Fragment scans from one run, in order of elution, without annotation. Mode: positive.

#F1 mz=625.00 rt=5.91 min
         m/z      rel_int
    507.3142          100
    623.2014           42
    149.0236           41
    406.3045           36
    403.1003           32
    359.2039           31
    464.2593           29
    207.0658           28
    508.3176           23
    229.0478           22
    605.4249           22
    521.2922           19
    563.3042           18
    114.0918           18
    551.3398           16
    240.1757           15
    464.7614           12
    565.3192           10
    244.2063           10
    252.1755            9
    463.2878            9
    112.1128            8
    389.2497            8
    407.3074            8
    100.1122            8
    265.1082            7
    397.1268            7
    519.2794            7
    454.2401            7
    606.4274            7
    256.2063            7
    133.0861            7
    279.0934            6
    298.0477            6
     84.9601            6
    121.0291            6

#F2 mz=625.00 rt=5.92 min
         m/z      rel_int
    507.3142          100
    623.2011           69
    149.0236           53
    403.1010           45
    359.2043           38
    406.3043           38
    207.0660           36
    229.0479           30
    551.3405           25
    605.4257           25
    464.2600           25
    508.3174           23
    557.1638           20
    521.2932           19
    114.0916           19
    240.1752           16
    563.3048           13
    565.3185           12
    244.2064           12
    252.1755           11
    464.7610           10
    389.2514           10
    121.0292            9
    454.2415            9
    407.3073            9
    112.1124            9
    256.2066            8
    397.1265            8
    100.1126            8
    133.0870            8
    606.4271            8
    463.2892            8
    265.1082            8
    404.1042            7
    519.2787            7
    201.0478            7

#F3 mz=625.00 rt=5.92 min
         m/z      rel_int
    507.3141          100
    623.2006           92
    149.0236           63
    403.0999           47
    557.1631           45
    207.0657           42
    359.2040           41
    551.3402           36
    229.0477           33
    406.3045           33
    508.3173           22
    521.2925           21
    605.4250           20
    114.0918           19
    240.1750           14
    464.2597           14
    252.1753           13
    244.2064           13
    389.2500           12
    565.3193           12
    121.0295           11
    558.1669           11
    519.2792           10
    112.1120            9
    256.2064            9
    552.3430            9
    486.2710            9
    404.1041            8
    363.1420            8
    563.3034            8
    100.1128            8
    228.1670            7
    454.2412            7
     84.9599            7
    238.1593            7
    407.3058            7

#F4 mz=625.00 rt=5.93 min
         m/z      rel_int
    623.2006          100
    507.3141           99
    557.1633           84
    149.0238           67
    403.1002           48
    551.3403           48
    207.0654           44
    359.2045           42
    229.0476           31
    508.3177           23
    521.2927           22
    558.1669           22
    406.3040           22
    114.0916           21
    240.1751           18
    389.2509           16
    486.2724           16
    605.4257           16
    252.1753           16
    565.3201           14
    519.2769           13
    244.2068           12
    552.3432           12
    363.1419           11
    112.1122           11
    121.0291           11
    256.2065           10
    404.1044            9
    491.1548            8
    201.0474            8
    133.0872            8
    100.1124            8
    279.0937            8
     84.9602            7
    238.1603            7
    265.1078            7

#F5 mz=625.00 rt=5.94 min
         m/z      rel_int
    557.1633          100
    507.3143           76
    623.2012           59
    551.3404           45
    149.0238           44
    207.0656           31
    359.2043           29
    403.1005           27
    558.1663           27
    229.0480           20
    521.2932           18
    508.3173           17
    114.0918           16
    389.2508           15
    240.1755           14
    252.1749           13
    519.2781           12
    486.2721           12
    565.3194           10
    244.2063           10
    552.3437           10
    112.1125           10
    363.1419           10
    256.2066            9
    491.1539            9
    317.1825            8
    406.3042            7
    121.0290            7
    133.0877            6
     84.9602            6
    210.1489            6
    421.3062            6
    100.1128            6
    201.0476            6
    605.4258            6
    486.7761            6

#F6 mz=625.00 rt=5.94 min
         m/z      rel_int
    557.1627          100
    507.3141           47
    551.3397           33
    558.1658           27
    149.0235           25
    623.2005           20
    359.2036           18
    207.0657           17
    403.0998           13
    508.3167           11
    521.2917           11
    389.2507           11
    114.0917           10
    229.0473            9
    519.2770            9
    252.1755            9
    552.3427            9
    240.1749            9
    565.3201            8
    363.1415            7
    244.2058            7
    421.3060            7
    491.1520            7
    486.2703            6
    256.2057            6
    112.1119            6
    254.1904            5
    317.1836            5
    559.1689            5
     84.9600            4
    133.0871            4
    238.1603            4
    403.2305            4
    201.0472            4
    347.2704            4
    121.0290            4

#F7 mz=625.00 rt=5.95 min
         m/z      rel_int
    557.1630          100
    507.3141           31
    551.3401           29
    558.1665           26
    149.0237           18
    207.0658           13
    359.2039           13
    389.2508           10
    403.1005            9
    521.2924            8
    114.0915            8
    552.3434            8
    229.0477            7
    519.2783            7
    508.3165            7
    252.1750            7
    623.1991            6
    491.1526            6
    240.1756            6
    421.3064            6
    363.1428            6
    565.3195            6
    254.1916            5
    559.1682            5
    244.2058            5
    256.2060            4
    112.1124            4
    279.0938            4
    133.0865            4
    201.0466            4
    475.2548            3
    317.1841            3
    403.2289            3
    100.1125            3
     84.9601            3
    486.2709            3

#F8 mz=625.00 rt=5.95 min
         m/z      rel_int
    557.1626          100
    551.3400           34
    507.3141           29
    558.1661           27
    149.0237           21
    389.2511           15
    207.0656           14
    403.0999           12
    359.2035           12
    229.0479            9
    552.3432            9
    254.1908            9
    114.0917            8
    521.2926            8
    491.1522            7
    508.3160            6
    565.3203            6
    240.1744            6
    252.1747            6
    519.2770            6
    244.2060            6
    559.1695            5
    256.2062            5
    363.1426            5
    421.3059            5
    112.1127            5
    475.2523            4
    513.1368            4
    133.0871            4
     84.9604            4
    403.2297            4
    100.1124            3
    279.0942            3
    201.0472            3
    447.2563            3
    417.2097            3

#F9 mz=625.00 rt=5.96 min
         m/z      rel_int
    557.1633          100
    551.3403           54
    507.3140           38
    149.0238           32
    389.2508           26
    558.1665           25
    403.1007           22
    207.0662           22
    359.2045           17
    229.0481           16
    254.1910           16
    552.3435           13
    513.1367           12
    491.1528           12
    114.0917           11
    521.2926           10
    240.1751            9
    244.2066            9
    252.1754            9
    565.3196            9
    508.3170            9
    256.2068            8
    112.1125            7
    503.2267            6
    363.1423            6
    403.2311            6
    563.3039            5
    100.1132            5
    201.0468            5
     84.9599            5
    121.0292            5
    519.2792            5
    133.0870            5
    475.2518            5
    519.3881            5
    279.0957            5

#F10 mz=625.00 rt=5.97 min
         m/z      rel_int
    551.3403          100
    557.1632           90
    149.0236           62
    507.3141           61
    403.1003           49
    389.2509           48
    207.0655           41
    513.1367           35
    229.0476           34
    254.1913           31
    359.2042           29
    552.3427           25
    491.1526           24
    558.1663           23
    114.0917           20
    240.1756           18
    503.2257           16
    565.3192           16
    244.2062           15
    252.1753           15
    519.3880           15
    521.2936           15
    256.2060           14
    508.3174           14
    563.3036           12
    112.1122           12
    403.2306           11
    467.3161           11
    486.2724           11
    121.0292           10
    279.0943            9
    201.0471            9
    390.2553            9
    417.2092            8
    514.1413            8
    133.0874            8

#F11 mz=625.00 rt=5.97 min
         m/z      rel_int
    551.3399          100
    149.0238           58
    507.3142           48
    389.2509           47
    403.1004           47
    513.1365           45
    207.0658           39
    557.1629           33
    229.0476           31
    359.2036           26
    552.3430           26
    254.1911           25
    519.3882           24
    491.1529           23
    503.2254           18
    486.2723           17
    114.0914           17
    240.1747           16
    563.3035           15
    252.1754           15
    565.3193           15
    244.2064           14
    256.2061           13
    467.3148           12
    366.2259           12
    521.2925           11
    508.3160           11
    485.3269           10
    403.2302           10
    112.1125           10
    523.2911            9
    514.1414            9
    121.0294            9
    404.1035            8
    390.2542            8
    133.0874            8

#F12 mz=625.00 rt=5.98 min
         m/z      rel_int
    551.3403          100
    389.2509           53
    149.0235           47
    507.3137           42
    513.1371           41
    403.1008           38
    207.0658           33
    519.3879           30
    229.0476           27
    486.2716           26
    359.2047           25
    552.3430           25
    491.1525           23
    503.2261           23
    366.2253           21
    254.1916           17
    563.3041           17
    252.1764           17
    114.0918           17
    240.1750           15
    565.3188           14
    244.2074           14
    256.2068           12
    467.3160           12
    486.7747           12
    152.1071           12
    112.1128           10
    403.2301           10
    390.2545           10
    557.1625           10
    521.2935           10
    485.3273           10
    508.3171            9
    514.1401            8
    520.3919            8
    523.2908            8

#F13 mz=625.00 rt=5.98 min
         m/z      rel_int
    551.3399          100
    389.2509           71
    507.3136           35
    486.2716           35
    149.0236           34
    519.3871           31
    366.2252           29
    513.1371           28
    503.2252           27
    207.0656           26
    552.3427           25
    403.0999           24
    359.2039           24
    491.1525           21
    252.1765           19
    229.0475           17
    486.7743           17
    114.0917           16
    152.1068           15
    563.3046           15
    565.3188           14
    390.2546           14
    240.1751           13
    403.2325           12
    254.1908           12
    244.2063           11
    256.2055           11
    112.1124           10
    521.2921            9
    133.0872            9
    520.3904            9
    508.3159            8
    467.3173            8
    504.2289            7
    279.0951            7
    417.2097            7

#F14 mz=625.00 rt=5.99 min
         m/z      rel_int
    551.3398          100
    389.2507           94
    503.2250           37
    486.2715           35
    507.3136           29
    149.0237           28
    519.3881           28
    366.2250           27
    552.3426           26
    359.2038           24
    207.0654           22
    252.1762           20
    390.2541           18
    491.1530           17
    152.1072           16
    114.0913           16
    486.7742           15
    563.3029           15
    565.3192           15
    513.1370           14
    403.1008           13
    403.2295           13
    256.2065           12
    244.2060           11
    254.1908           11
    240.1747           10
    229.0477           10
    112.1121           10
    504.2282            9
    533.2011            9
    279.0938            9
    519.2774            8
    520.3906            8
    508.3146            8
    521.2934            8
    133.0864            8

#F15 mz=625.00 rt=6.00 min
         m/z      rel_int
    389.2508          100
    551.3400           85
    503.2256           38
    149.0235           25
    486.2718           25
    507.3136           21
    552.3427           21
    252.1764           21
    359.2037           21
    390.2546           19
    207.0657           18
    403.2308           17
    366.2247           17
    519.3876           16
    563.3030           15
    114.0917           14
    565.3182           13
    491.1530           12
    254.1906           11
    244.2064           11
    486.7731           10
    256.2060           10
    504.2285            9
    519.2769            9
    152.1072            9
    240.1753            8
    112.1122            8
    133.0870            7
    201.0479            7
    521.2921            7
    517.1744            7
    279.0944            7
    447.2556            6
     84.9600            6
    533.2018            6
    229.0479            6

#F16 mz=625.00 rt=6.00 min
         m/z      rel_int
    389.2516          100
    551.3408           73
    503.2259           30
    149.0237           27
    403.2303           20
    252.1761           19
    390.2544           18
    552.3439           18
    207.0660           17
    359.2043           17
    563.3044           17
    507.3143           17
    486.2711           14
    565.3193           13
    517.1742           12
    114.0919           12
    254.1912           11
    441.2096           10
    519.2783            9
    256.2062            9
    607.3312            8
    244.2067            8
    491.1540            8
    519.3885            8
    504.2299            7
    112.1126            7
    366.2261            7
    240.1755            7
    238.1596            6
    133.0872            6
    279.0948            6
    447.2574            6
    521.2937            6
     84.9601            6
    486.7752            6
    609.3447            5

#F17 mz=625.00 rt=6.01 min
         m/z      rel_int
    389.2510          100
    551.3400           64
    149.0236           28
    403.2308           24
    563.3040           21
    390.2547           19
    517.1740           18
    207.0657           18
    503.2255           18
    552.3425           16
    252.1754           15
    441.2097           13
    565.3184           12
    359.2035           12
    507.3134           12
    254.1905           12
    607.3301           11
    114.0918           10
    256.2057            8
    238.1598            8
    519.2785            8
    244.2067            7
    508.2898            7
    112.1120            7
    528.3528            6
    609.3436            6
    486.2716            6
    564.3084            6
    275.2126            6
    521.2926            5
    240.1747            5
    133.0868            5
    447.2563            5
    265.1069            5
    279.0943            5
    229.0480            5

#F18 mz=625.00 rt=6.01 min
         m/z      rel_int
    389.2511          100
    551.3401           51
    149.0237           27
    403.2303           23
    517.1743           21
    563.3036           19
    390.2542           18
    207.0658           16
    441.2093           14
    552.3432           13
    252.1753           12
    565.3180           10
    607.3298            9
    507.3139            9
    114.0917            9
    254.1905            8
    359.2040            8
    503.2250            7
    244.2064            6
    229.0484            6
    238.1591            6
    256.2053            6
    528.3531            6
    112.1123            6
    349.1632            5
    519.2783            5
    609.3431            5
    265.1073            5
    291.1572            5
    121.0291            5
    275.2119            5
    595.3649            5
    508.2862            5
    521.2916            4
    404.2336            4
    395.0739            4

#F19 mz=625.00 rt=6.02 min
         m/z      rel_int
    389.2523          100
    551.3422           37
    149.0235           23
    403.2315           20
    390.2558           19
    517.1751           18
    207.0659           13
    563.3049           11
    441.2117           11
     84.9599           10
    552.3461            8
    114.0918            8
    252.1750            8
    112.1119            7
    565.3206            6
    291.1577            6
    507.3152            6
    244.2070            6
    100.1124            6
    595.3683            5
    359.2039            5
    229.0485            5
    349.1631            5
    254.1911            5
     83.0863            5
    607.3301            5
     89.0602            5
    418.3059            5
    240.1762            4
    395.0754            4
    256.2064            4
    133.0869            4
    259.2189            4
    238.1598            4
    519.2794            4
    515.1598            4

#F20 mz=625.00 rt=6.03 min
         m/z      rel_int
    389.2509          100
    551.3398           35
    149.0236           20
    390.2544           19
    403.2304           18
    517.1740           15
    207.0660           12
    601.1884           11
    441.2097           10
    563.3033            9
    552.3430            9
    595.3653            7
    565.3180            7
    252.1756            7
    291.1573            6
    418.3038            6
    114.0916            6
    507.3135            6
    229.0479            5
    349.1636            5
    244.2061            5
    112.1123            5
    256.2058            4
    254.1918            4
    359.2036            4
    395.0742            4
    515.1589            4
    453.2106            4
    240.1754            3
    609.3452            3
    121.0288            3
     84.9600            3
    265.1072            3
    453.3365            3
    447.2556            3
    279.0947            3

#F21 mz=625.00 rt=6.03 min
         m/z      rel_int
    389.2508          100
    601.1891           37
    551.3398           31
    390.2542           19
    149.0235           18
    403.2299           17
    602.1926           11
    207.0656           10
    517.1736            9
    595.3660            9
    552.3433            7
    453.3365            7
    114.0919            6
    563.3035            6
    291.1574            6
    441.2104            6
    252.1754            6
    565.3185            6
    418.3039            5
    507.3138            5
    112.1127            5
    244.2060            4
    229.0481            4
    349.1638            4
    256.2064            4
    254.1915            3
    515.1573            3
    265.1083            3
    395.0744            3
    359.2035            3
    100.1130            3
    404.2333            3
    240.1749            3
     84.9605            3
    447.2566            3
    453.2083            3

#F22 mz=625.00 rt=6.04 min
         m/z      rel_int
    389.2508          100
    601.1890           84
    551.3401           29
    602.1924           23
    390.2539           19
    403.2303           17
    149.0236           15
    595.3655           11
    453.3364            9
    207.0657            8
    552.3433            7
    563.3043            7
    603.1960            6
    114.0914            6
    565.3190            5
    252.1751            5
    291.1569            5
    517.1741            4
    418.3050            4
    266.1760            4
    507.3136            4
    244.2063            4
    112.1122            4
    256.2063            4
    441.2108            3
    471.3460            3
    447.2569            3
    265.1067            3
    404.2339            3
    229.0478            3
    240.1755            3
    254.1907            3
    493.1691            3
    609.3441            3
    279.0938            3
    453.2119            3

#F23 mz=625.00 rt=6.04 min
         m/z      rel_int
    601.1888          100
    389.2510           75
    602.1926           29
    551.3399           20
    390.2539           14
    403.2301           13
    149.0236            9
    595.3660            9
    603.1950            7
    453.3362            6
    563.3045            6
    207.0650            5
    552.3430            4
    565.3179            4
    114.0917            4
    266.1765            4
    471.3474            3
    256.2067            3
    252.1748            3
    617.1636            3
    508.2871            3
    601.4365            3
    244.2066            3
    421.1851            3
    112.1124            3
    596.3709            2
    404.2334            2
    201.0477            2
    507.3135            2
    493.1674            2
    135.0811            2
    282.1377            2
    222.1274            2
    291.1567            2
    133.0873            2
    265.1084            2

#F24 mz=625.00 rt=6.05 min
         m/z      rel_int
    601.1887          100
    389.2508           56
    602.1923           30
    551.3395           12
    390.2542           10
    403.2300           10
    595.3657            7
    603.1953            7
    149.0232            6
    601.4363            4
    453.3355            4
    563.3032            4
    617.1631            3
    222.1277            3
    508.2841            3
    552.3431            3
    207.0656            3
    114.0919            3
    565.3182            3
    266.1771            3
    471.3475            2
    256.2056            2
    252.1750            2

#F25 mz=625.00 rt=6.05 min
         m/z      rel_int
    601.1890          100
    389.2512           52
    602.1918           21
    390.2545           10
    551.3399            9
    403.2303            9
    595.3664            7
    149.0236            6
    222.1285            5
    603.1992            5
    508.2847            4
    617.1629            4
    563.3040            3
    207.0661            3
    453.3378            2
    254.1917            2
    114.0922            2
    552.3435            2
    256.2064            2
    473.1440            2
    565.3192            2

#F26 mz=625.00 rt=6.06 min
         m/z      rel_int
    601.1884          100
    389.2512           39
    602.1940           28
    403.2304            7
    390.2547            7
    551.3398            6
    595.3661            6
    603.1956            6
    149.0236            5
    222.1281            5
    508.2850            4
    617.1633            4
    254.1920            3
    519.3892            3
    473.1446            2

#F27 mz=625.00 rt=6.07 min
         m/z      rel_int
    601.1899          100
    389.2509           29
    602.1925           25
    603.1995            6
    403.2303            6
    595.3659            6
    390.2546            5
    222.1279            5
    551.3400            5
    149.0237            4
    508.2855            4
    254.1921            3
    519.3878            3
    617.1633            3
    283.0606            3

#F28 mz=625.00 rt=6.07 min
         m/z      rel_int
    601.1891          100
    389.2510           45
    602.1927           29
    595.3663           11
    403.2299           10
    222.1280            9
    390.2542            8
    551.3401            8
    283.0608            7
    603.1953            7
    149.0237            6
    519.3881            6
    254.1917            6
    508.2847            5
    225.0550            4
    601.4368            4
    253.0501            3
    617.1639            3
    433.2765            3
    596.3690            3
    114.0919            3
    207.0656            3
    256.2061            2
    508.7870            2
    252.1747            2
    565.3195            2

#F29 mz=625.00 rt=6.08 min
         m/z      rel_int
    601.1889          100
    389.2509           80
    602.1929           28
    595.3658           22
    403.2305           19
    222.1280           18
    283.0606           17
    390.2541           15
    551.3397           14
    225.0549            9
    149.0233            8
    519.3879            8
    254.1914            8
    253.0502            8
    508.2853            7
    433.2758            6
    603.1948            6
    596.3694            6
    252.1755            5
    114.0917            5
    256.2068            5
    207.0660            5
    406.3035            4
    259.2176            4
    563.3040            4
    223.1325            4
    565.3190            4
    240.1752            3
    609.3447            3
    404.2341            3
    112.1123            3
    207.1044            3
    201.0473            3
    552.3427            3
    493.1685            3
    617.1636            3

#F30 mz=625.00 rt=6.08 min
         m/z      rel_int
    389.2510          100
    601.1891           54
    595.3665           32
    222.1282           32
    403.2305           26
    283.0609           21
    390.2545           19
    551.3400           17
    602.1931           15
    406.3041           13
    225.0557           12
    259.2179           12
    433.2770           11
    253.0500           10
    149.0240            9
    114.0920            8
    254.1917            8
    596.3692            8
    252.1758            8
    519.3881            7
    223.1319            6
    256.2066            6
    207.0655            6
    207.1048            6
    563.3035            6
    404.2337            5
    607.3301            5
    609.3445            5
    240.1743            4
    112.1127            4
    565.3194            4
    447.2557            4
    552.3434            4
    258.2211            4
    279.0942            4
    236.1444            4

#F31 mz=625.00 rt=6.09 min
         m/z      rel_int
    389.2512          100
    222.1283           47
    595.3663           37
    403.2307           33
    259.2176           29
    601.1900           22
    406.3043           21
    390.2546           19
    551.3401           19
    433.2770           17
    283.0610           17
    596.3694           10
    177.1388           10
    441.2094            9
    252.1751            9
    225.0554            9
    223.1320            9
    563.3035            9
    114.0917            9
    149.0236            9
    207.1045            8
    253.0501            8
    256.2065            7
    607.3295            7
    207.0661            7
    254.1917            7
    609.3452            6
    404.2341            6
    260.2199            6
    240.1751            6
    491.2816            5
    602.1942            5
    112.1125            5
    279.0945            5
    565.3190            5
    407.3085            5

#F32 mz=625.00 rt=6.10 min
         m/z      rel_int
    389.2510          100
    259.2173           65
    222.1282           60
    595.3664           45
    403.2300           42
    441.2094           29
    433.2771           27
    406.3043           25
    177.1387           21
    551.3393           20
    390.2540           18
    596.3705           13
    114.0917           12
    260.2203           12
    150.1280           12
    149.0238           11
    207.1040           11
    223.1314           11
    283.0609           11
    563.3043           10
    252.1747           10
     95.0602            8
    256.2064            8
    601.1899            8
    207.0655            8
    607.3297            7
    609.3441            7
    519.2771            7
    619.4398            7
    404.2343            7
    491.2807            6
    112.1124            6
    225.0546            6
    240.1748            6
    447.2550            6
    442.2128            6

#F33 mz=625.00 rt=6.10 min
         m/z      rel_int
    259.2174          100
    389.2507           72
    222.1280           47
    441.2094           46
    595.3662           41
    403.2300           39
    433.2766           33
    177.1386           32
    619.4409           21
    260.2206           18
    150.1280           17
    406.3038           16
    551.3389           16
    390.2545           13
     95.0602           11
    596.3691           11
    114.0915           10
    149.0237           10
    442.2130            9
    223.1320            9
    207.1043            8
    404.2339            8
    563.3043            8
    207.0653            8
    609.3458            8
    453.2103            7
    256.2058            7
    620.4438            7
    252.1747            7
    240.1757            7
    434.2809            6
    607.3284            6
    387.2353            6
    491.2816            6
    519.2769            6
    254.1905            6

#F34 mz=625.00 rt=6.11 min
         m/z      rel_int
    259.2173          100
    619.4406           48
    389.2508           38
    441.2094           37
    595.3658           35
    433.2766           35
    177.1385           32
    403.2301           30
    260.2209           19
    222.1280           18
    150.1282           16
    453.2100           15
    620.4434           15
     95.0605           12
    416.3149           12
    551.3397           11
    607.3297           10
    596.3699            9
    114.0916            9
    442.2122            8
    390.2543            8
    149.0235            8
    240.1746            7
    434.2811            7
    207.0656            7
    609.3439            7
    597.4574            6
    273.1572            6
    387.2351            6
    447.2559            6
    252.1754            6
    491.2811            6
    519.2770            6
    256.2057            5
    404.2340            5
    563.3040            5

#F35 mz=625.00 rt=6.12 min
         m/z      rel_int
    259.2174          100
    619.4401           72
    433.2771           51
    595.3664           45
    389.2507           39
    403.2301           34
    441.2092           33
    177.1385           31
    453.2100           29
    620.4435           24
    506.3562           22
    607.3293           22
    455.3515           21
    260.2204           19
    416.3153           17
    150.1282           16
    222.1278           13
    114.0919           13
    551.3392           12
     95.0604           12
    596.3706           12
    447.2562           11
    273.1579           10
    149.0239           10
    252.1757           10
    609.3453           10
    434.2807           10
    597.4577            9
    387.2350            9
    207.0659            9
    240.1747            9
    563.3021            8
    491.2818            8
    112.1126            7
    530.2976            7
    390.2545            7

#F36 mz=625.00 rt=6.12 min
         m/z      rel_int
    455.3521          100
    619.4396           92
    259.2174           91
    433.2772           82
    506.3565           78
    595.3666           64
    607.3303           48
    403.2299           47
    389.2512           46
    453.2097           45
    473.3630           37
    620.4434           32
    456.3558           31
    437.3416           29
    441.2095           29
    177.1384           27
    447.2562           24
    416.3150           22
    507.3594           22
    530.2975           19
    596.3706           18
    434.2805           17
    563.3033           17
    551.3394           16
    260.2206           16
    114.0918           15
    609.3436           15
    252.1751           15
    387.2357           15
    149.0235           15
    207.0657           14
    273.1584           14
    240.1751           14
    150.1279           13
    597.4583           12
    608.3325           12

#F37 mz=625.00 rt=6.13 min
         m/z      rel_int
    455.3518          100
    506.3564           48
    473.3625           40
    433.2772           33
    456.3553           31
    437.3416           27
    619.4380           27
    595.3659           22
    607.3298           18
    403.2299           16
    259.2173           16
    474.3661           13
    389.2510           13
    507.3589           13
    453.2094           12
    447.2561           10
    613.3721           10
    530.2974            9
    620.4395            9
    438.3454            8
    563.3033            8
    441.2101            7
    457.3610            7
    434.2803            7
    498.2292            6
    387.2348            6
    416.3150            6
    252.1750            6
    596.3694            6
    269.0817            5
    114.0914            5
    608.3344            5
    609.3425            5
    266.2117            5
    149.0233            5
    254.1910            5

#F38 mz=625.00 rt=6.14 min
         m/z      rel_int
    455.3517          100
    473.3622           44
    456.3550           31
    506.3564           26
    437.3412           26
    433.2772           18
    474.3659           14
    595.3658           11
    619.4323           10
    613.3731           10
    457.3615            8
    438.3447            8
    607.3293            7
    403.2296            7
    507.3598            7
    447.2560            6
    389.2506            6
    498.2297            5
    530.2978            4
    563.3026            4
    614.3766            4
    453.2095            4
    434.2801            4
    259.2176            3
    425.3407            3
    620.4350            3
    387.2352            3
    475.3718            3
    547.1857            3
    269.0808            3
    441.2095            3
    596.3694            3
    149.0240            3
    254.1909            3
    439.3527            3
    114.0916            2

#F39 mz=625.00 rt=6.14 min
         m/z      rel_int
    455.3516          100
    473.3619           45
    456.3551           32
    437.3409           25
    506.3560           15
    433.2769           14
    474.3655           14
    613.3730           10
    457.3618            8
    438.3447            8
    595.3654            7
    619.4271            7
    403.2299            4
    447.2559            4
    475.3725            4
    507.3592            4
    614.3765            4
    498.2293            4
    547.1839            4
    607.3280            4
    389.2503            3
    425.3409            3
    439.3538            3
    434.2802            3
    530.2971            3
    563.3033            2
    615.3842            2
    387.2353            2
    596.3691            2

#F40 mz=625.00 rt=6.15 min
         m/z      rel_int
    455.3519          100
    473.3622           45
    456.3552           32
    437.3411           26
    433.2771           14
    474.3662           14
    613.3735           10
    457.3627            9
    506.3562            9
    438.3448            8
    619.4263            6
    595.3655            6
    547.1843            5
    447.2560            4
    475.3734            4
    498.2303            4
    614.3769            4
    607.3302            4
    439.3537            3
    403.2301            3
    425.3412            3
    389.2513            3
    434.2808            3
    615.3861            3
    620.4308            2
    387.2355            2
    234.1281            2
    507.3592            2
    419.3304            2
    458.3685            2
    191.1795            2
    189.1640            2

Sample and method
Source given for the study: cover crops
Method: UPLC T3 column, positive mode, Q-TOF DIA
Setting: hydroponic
Material: root exudate
Project: CoverCrop RootExudates LCMS/MS DIA
Accession: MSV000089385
